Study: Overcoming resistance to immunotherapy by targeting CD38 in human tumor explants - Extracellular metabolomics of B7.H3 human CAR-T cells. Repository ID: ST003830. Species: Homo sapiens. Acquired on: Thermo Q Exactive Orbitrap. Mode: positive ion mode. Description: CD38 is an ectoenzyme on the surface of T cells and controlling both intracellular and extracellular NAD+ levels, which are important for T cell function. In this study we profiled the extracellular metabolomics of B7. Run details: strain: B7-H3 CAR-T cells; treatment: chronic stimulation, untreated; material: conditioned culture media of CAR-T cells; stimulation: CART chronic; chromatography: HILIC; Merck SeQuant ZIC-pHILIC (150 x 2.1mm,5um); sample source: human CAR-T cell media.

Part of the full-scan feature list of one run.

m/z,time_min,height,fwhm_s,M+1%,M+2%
201.040,12.17,6.3e5,14,10,-
292.103,12.17,5.8e5,35,-,-
133.028,12.19,5.8e5,8,-,-
137.983,12.19,5.2e5,14,-,-
248.022,12.19,4.2e5,8,-,-
210.061,12.25,3.9e5,11,-,-
353.998,12.25,3.5e5,12,20,-
274.092,12.27,1.2e6,31,-,-
297.057,12.27,7.1e5,14,16,14
256.030,12.29,5.9e5,15,15,17
142.939,12.31,9.2e5,21,-,-
404.026,12.31,4.6e5,13,12,-
215.016,12.35,1.3e6,9,7,-
164.921,12.38,3.5e5,29,-,-
191.139,12.46,1.0e6,13,9,-
155.079,12.46,1.0e6,16,-,-
163.108,12.48,5.6e5,18,-,-
70.065,12.50,3.3e6,16,5,-
315.152,12.50,1.5e6,14,13,-
134.094,12.50,5.6e5,15,-,-
177.087,12.50,5.6e5,14,-,-
123.055,12.50,4.6e5,66,-,-
265.187,12.50,4.0e5,11,-,-
118.086,12.52,1.7e6,7,-,-
177.061,12.52,1.1e6,13,-,-
101.071,12.52,6.3e5,8,-,-
344.185,12.52,5.4e5,12,-,-
189.135,12.58,2.2e6,20,9,-
255.098,12.58,4.5e5,38,14,-
319.077,12.60,4.4e5,13,14,-
118.086,12.64,2.1e6,7,-,-
128.071,12.70,2.6e6,20,-,-
83.060,12.70,1.8e6,45,-,-
289.151,12.72,5.6e5,31,13,-
130.086,12.78,2.9e6,15,6,-
144.102,12.78,6.5e5,18,9,-
251.124,12.87,7.2e5,20,10,-
261.121,12.87,3.2e5,50,-,-
101.071,12.89,3.2e6,31,-,-
128.954,12.89,6.0e5,46,-,-
142.948,12.91,3.7e5,51,-,-
203.150,12.93,7.2e5,18,9,-
309.079,12.97,4.8e5,13,13,-
319.161,13.01,1.4e6,27,-,-
166.071,13.09,8.1e5,41,7,-
248.143,13.11,5.1e5,26,10,-
229.130,13.17,4.4e5,30,-,-
132.066,13.19,8.9e5,75,-,-
104.071,13.21,1.7e6,47,-,-
290.123,13.21,7.0e5,54,-,-
190.108,13.21,5.8e5,67,-,-
133.105,13.21,3.7e5,42,-,-
118.086,13.23,3.2e6,38,-,-
128.071,13.23,2.5e6,27,-,-
114.091,13.23,1.6e6,66,9,-
165.088,13.23,4.3e5,68,-,-
144.982,13.23,4.0e5,83,-,-
168.139,13.23,3.6e5,92,14,-
145.061,13.25,1.8e6,18,8,-
128.071,13.29,2.3e6,5,-,-
129.102,13.31,2.3e6,5,9,-
325.161,13.31,1.0e6,16,17,-
487.214,13.31,7.3e5,15,20,-
337.172,13.33,2.3e6,82,15,-
189.135,13.33,8.9e5,15,-,-
130.079,13.33,3.4e5,19,-,-
157.080,13.33,3.3e5,65,-,-
118.086,13.35,3.1e6,11,8,-
147.106,13.35,9.7e5,12,-,-
246.181,13.39,3.0e6,18,12,-
714.810,13.39,3.2e5,9,-,-
128.071,13.41,2.6e6,6,-,-
130.081,13.43,7.8e5,7,-,-
714.727,13.43,4.7e5,10,-,-
147.107,13.45,2.5e6,8,-,-
262.140,13.45,9.3e5,26,-,-
169.095,13.47,3.3e6,17,-,-
359.164,13.47,1.1e6,19,-,-
147.065,13.47,6.5e5,5,-,-
912.799,13.47,5.6e5,7,-,-
845.498,13.47,4.6e5,9,-,-
147.092,13.47,4.0e5,7,-,-
130.046,13.47,3.7e5,16,-,-
273.068,13.47,3.5e5,16,-,-
148.110,13.48,2.4e6,19,9,-
845.435,13.48,5.1e5,5,-,-
315.188,13.48,4.6e5,17,-,-
234.077,13.50,7.4e5,81,-,-
413.164,13.50,3.6e5,8,-,-
90.095,13.50,3.4e5,17,-,-
714.642,13.52,5.0e5,10,-,-
369.056,13.52,3.4e5,19,-,-
147.118,13.54,1.7e6,16,-,-
191.103,13.54,1.2e6,19,-,-
214.091,13.54,1.0e6,24,-,-
147.121,13.54,1.0e6,16,-,-
112.076,13.54,9.6e5,17,-,-
293.218,13.54,9.5e5,15,-,-
110.071,13.54,6.8e5,71,-,-
154.124,13.54,6.7e5,17,-,-
147.160,13.54,6.6e5,14,-,-
101.107,13.54,5.2e5,17,-,-
207.051,13.54,4.9e5,16,-,-
136.100,13.54,4.7e5,15,-,-
147.104,13.54,4.7e5,25,-,-
99.092,13.54,4.6e5,14,-,-
779.426,13.54,3.7e5,21,-,-
111.092,13.54,3.6e5,17,-,-
102.091,13.54,3.4e5,19,-,-
100.076,13.54,3.3e5,24,-,-
147.119,13.56,2.3e6,16,-,-
132.091,13.56,6.5e5,17,-,-
147.124,13.56,3.4e5,19,-,-
130.126,13.58,3.8e5,19,-,-
185.069,13.58,3.3e5,19,-,-
147.107,13.60,2.1e6,12,-,-
83.060,13.60,1.8e6,17,-,-
147.108,13.60,1.6e6,6,-,-
213.099,13.60,1.5e6,27,-,-
130.081,13.60,1.1e6,6,-,-
147.161,13.60,6.2e5,12,-,-
194.085,13.60,5.6e5,37,-,-
152.047,13.60,5.2e5,79,-,-
218.186,13.60,3.2e5,19,-,-
116.082,13.62,3.2e5,26,-,-
130.050,13.68,9.5e5,22,-,-
147.077,13.68,7.8e5,23,-,-
202.180,13.68,4.2e5,92,-,-
70.065,13.72,5.2e5,6,-,-
128.954,13.76,3.8e5,12,-,-
253.096,13.80,4.4e5,12,-,-
235.057,13.80,4.1e5,9,-,-
178.086,13.80,3.8e5,28,-,-
70.065,13.81,1.4e6,6,-,-
219.083,13.81,1.4e6,12,-,-
83.060,13.83,2.0e6,9,-,-
175.092,13.87,8.9e5,9,-,-
175.100,13.87,8.8e5,8,-,-
175.182,13.89,2.2e6,10,-,-
175.141,13.89,1.0e6,23,-,-
238.115,13.89,5.8e5,29,-,-
175.102,13.91,1.0e6,7,-,-
180.074,13.91,3.7e5,8,-,-
175.058,13.95,3.1e6,10,-,-
893.545,13.95,8.9e5,16,38,-
546.328,13.95,5.7e5,25,-,-
719.436,13.97,2.0e6,23,-,-
175.145,13.97,1.3e6,15,-,-
175.104,13.97,1.3e6,21,-,-
174.866,13.97,5.8e5,17,-,-
292.198,13.97,5.4e5,21,-,-
387.187,13.97,4.1e5,29,-,-
235.098,13.97,4.0e5,24,-,-
177.119,13.99,1.4e6,25,-,-
178.126,13.99,7.4e5,17,-,-
697.454,14.01,3.4e6,17,35,-
175.056,14.01,2.9e6,9,-,-
871.565,14.01,1.2e6,17,39,-
213.075,14.01,1.0e6,30,-,-
74.024,14.01,6.1e5,15,-,-
73.063,14.03,5.5e5,20,-,-
173.104,14.03,5.0e5,22,-,-
882.555,14.03,4.8e5,11,-,-
157.109,14.05,3.1e6,25,-,-
114.103,14.05,2.0e6,23,-,-
179.091,14.05,8.2e5,36,-,-
146.093,14.05,8.2e5,27,-,-
131.129,14.06,8.5e5,29,-,-
387.210,14.06,7.8e5,24,-,-
720.437,14.06,7.4e5,15,-,-
359.239,14.06,7.4e5,18,-,-
371.201,14.06,3.7e5,18,-,-
175.132,14.08,2.6e6,21,-,-
83.060,14.08,1.9e6,10,-,-
114.055,14.08,5.4e5,20,-,-
84.044,14.08,4.1e5,99,-,-
87.079,14.08,4.0e5,18,-,-
175.130,14.10,3.3e6,15,-,-
184.124,14.10,7.5e5,24,-,-
129.114,14.10,5.6e5,17,-,-
175.372,14.10,4.8e5,10,-,-
351.236,14.10,4.5e5,20,-,-
175.183,14.12,2.1e6,8,-,-
561.298,14.12,4.5e5,21,-,-
545.326,14.14,2.5e6,24,-,-
145.108,14.14,2.1e6,28,-,-
175.137,14.14,1.3e6,22,-,-
372.216,14.14,8.2e5,29,-,-
102.055,14.14,3.9e5,7,-,-
74.024,14.16,4.0e5,10,-,-
741.417,14.16,3.3e5,25,-,-
174.088,14.18,3.2e5,7,-,-
112.087,14.20,2.7e6,83,9,-
212.151,14.20,8.5e5,40,-,-
113.071,14.20,3.9e5,56,-,-
175.145,14.22,9.6e5,7,-,-
567.307,14.22,8.1e5,12,25,-
114.055,14.22,4.5e5,94,-,-
393.195,14.26,1.1e6,14,-,-
219.083,14.33,1.7e6,19,-,-
